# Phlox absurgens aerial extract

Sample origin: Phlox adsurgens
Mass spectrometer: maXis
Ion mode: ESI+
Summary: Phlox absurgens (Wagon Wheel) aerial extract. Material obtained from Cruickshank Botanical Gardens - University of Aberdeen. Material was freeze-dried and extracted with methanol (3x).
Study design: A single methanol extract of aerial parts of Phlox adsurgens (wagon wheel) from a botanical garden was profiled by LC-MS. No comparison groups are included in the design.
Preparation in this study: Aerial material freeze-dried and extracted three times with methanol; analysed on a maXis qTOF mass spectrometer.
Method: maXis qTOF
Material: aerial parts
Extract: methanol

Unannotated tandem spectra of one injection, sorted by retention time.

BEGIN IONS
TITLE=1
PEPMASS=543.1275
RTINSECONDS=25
112.8950 2
114.8931 1
122.9240 1
196.8775 1
206.8854 1
245.0501 1
290.8478 1
362.0991 1
363.0692 1
365.0968 1
381.0798 7
382.0843 2
383.0812 1
425.1163 1
543.1322 100
END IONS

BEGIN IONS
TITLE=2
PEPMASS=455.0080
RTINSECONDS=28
112.8952 100
114.8925 44
116.0700 22
272.0643 2
281.0709 4
362.0981 3
381.0804 3
END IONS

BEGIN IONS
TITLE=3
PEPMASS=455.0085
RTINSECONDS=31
98.9753 3
112.8948 72
114.8926 22
116.0700 100
117.0738 2
127.0385 3
145.0493 3
177.0085 2
233.0629 3
272.0654 3
272.9668 2
281.0711 9
361.9942 2
362.0982 4
381.0785 3
END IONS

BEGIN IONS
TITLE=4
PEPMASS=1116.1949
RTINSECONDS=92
163.0386 50
164.0423 5
275.9718 6
302.9947 9
328.0029 4
343.9987 5
377.9825 17
378.9881 7
379.9971 5
390.0035 5
391.0105 4
408.0143 12
409.0220 25
410.0279 11
426.0235 6
427.0322 4
572.0614 6
585.5667 4
586.0691 5
718.1179 9
760.1134 7
761.1045 6
762.1094 100
763.1133 54
764.1174 16
765.1185 4
780.1198 6
1114.1893 4
END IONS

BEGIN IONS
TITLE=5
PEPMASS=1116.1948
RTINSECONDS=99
163.0387 44
275.9718 5
302.9951 7
330.9909 4
343.9983 4
361.9884 5
362.0053 4
373.0004 4
377.0847 4
377.9821 16
378.9887 7
390.0032 5
391.0102 4
408.0147 12
409.0213 24
410.0283 10
426.0247 5
427.0315 5
572.0602 6
718.1177 10
760.1112 5
761.1031 8
762.1089 100
763.1132 46
764.1169 16
765.1184 5
779.1110 5
780.1179 7
END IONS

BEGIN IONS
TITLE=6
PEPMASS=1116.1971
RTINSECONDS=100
163.0386 54
275.9722 6
302.9943 8
330.9908 5
355.1016 5
361.9877 5
362.0083 5
363.0145 5
377.9823 19
378.9877 7
379.9950 4
391.0102 5
408.0137 13
409.0211 26
410.0272 10
426.0235 5
427.0320 4
572.0601 5
586.0685 5
716.1023 4
718.1178 9
760.1084 6
761.1050 7
762.1080 100
763.1133 52
764.1165 16
765.1194 6
780.1171 5
END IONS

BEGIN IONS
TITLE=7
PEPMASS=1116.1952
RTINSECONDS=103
163.0387 61
164.0418 7
275.9721 8
302.9962 6
328.0029 4
330.9906 4
355.1019 5
361.9880 5
373.0002 5
377.0842 5
377.9821 19
378.9880 6
379.9964 4
391.0116 5
408.0143 11
409.0213 24
410.0284 10
426.0248 6
572.0611 6
716.1006 5
718.1160 6
760.1097 6
762.1087 100
763.1140 50
764.1164 19
765.1196 9
779.1108 5
780.1181 5
END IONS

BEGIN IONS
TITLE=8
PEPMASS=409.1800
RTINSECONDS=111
95.0840 1
111.0434 1
121.0634 1
124.1211 1
133.0290 1
133.1012 1
135.0447 1
137.0958 1
145.0279 1
163.0386 5
179.0318 1
181.0496 1
207.1374 1
211.1328 2
229.1402 1
248.9488 1
301.0659 1
331.0847 1
348.0820 3
349.0831 1
363.0681 1
376.0764 12
377.0795 2
378.0771 1
391.0657 1
392.0694 1
393.0703 1
409.1833 100
END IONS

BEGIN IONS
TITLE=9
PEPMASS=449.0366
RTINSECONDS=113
117.0328 7
121.0279 5
135.0437 8
145.0284 5
163.0388 35
164.0416 5
179.0337 6
217.9656 5
219.9455 12
223.9764 9
234.9691 7
235.9749 5
247.9405 10
248.9482 13
252.9781 12
265.9520 6
275.9711 11
343.9983 15
362.0079 12
363.0143 5
371.9933 5
390.0044 14
391.0035 5
408.0129 63
409.0192 16
424.0292 7
426.0241 100
427.0282 17
END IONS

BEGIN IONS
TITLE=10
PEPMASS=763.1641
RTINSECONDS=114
145.0279 2
163.0386 27
164.0421 3
215.0527 3
275.9716 4
348.0813 14
349.9871 6
363.0685 4
375.0691 8
375.1256 4
376.0764 29
377.0839 25
377.9822 10
378.0861 3
378.9872 3
391.0638 10
392.0697 4
405.0800 3
409.0741 31
409.1112 3
409.1834 100
410.0783 6
410.1870 18
411.1627 8
411.1970 11
570.0447 3
760.0940 7
761.0967 4
END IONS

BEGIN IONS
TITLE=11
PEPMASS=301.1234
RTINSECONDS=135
139.0721 8
185.0424 100
186.0462 9
187.0452 3
216.1017 2
227.0887 2
299.1064 3
301.1264 99
END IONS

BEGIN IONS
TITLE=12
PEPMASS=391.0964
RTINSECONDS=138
109.0638 3
109.0992 1
119.0846 2
121.0288 2
137.0957 1
147.0028 1
149.0230 37
149.0966 1
150.0264 3
150.0995 1
163.0388 1
167.0336 6
169.1219 3
170.1251 1
197.0004 1
202.0243 1
203.0325 3
209.0068 3
209.1537 1
225.1484 1
226.1510 2
227.0164 3
228.0196 1
389.0484 2
389.1420 2
389.1789 1
389.2492 1
391.1005 100
END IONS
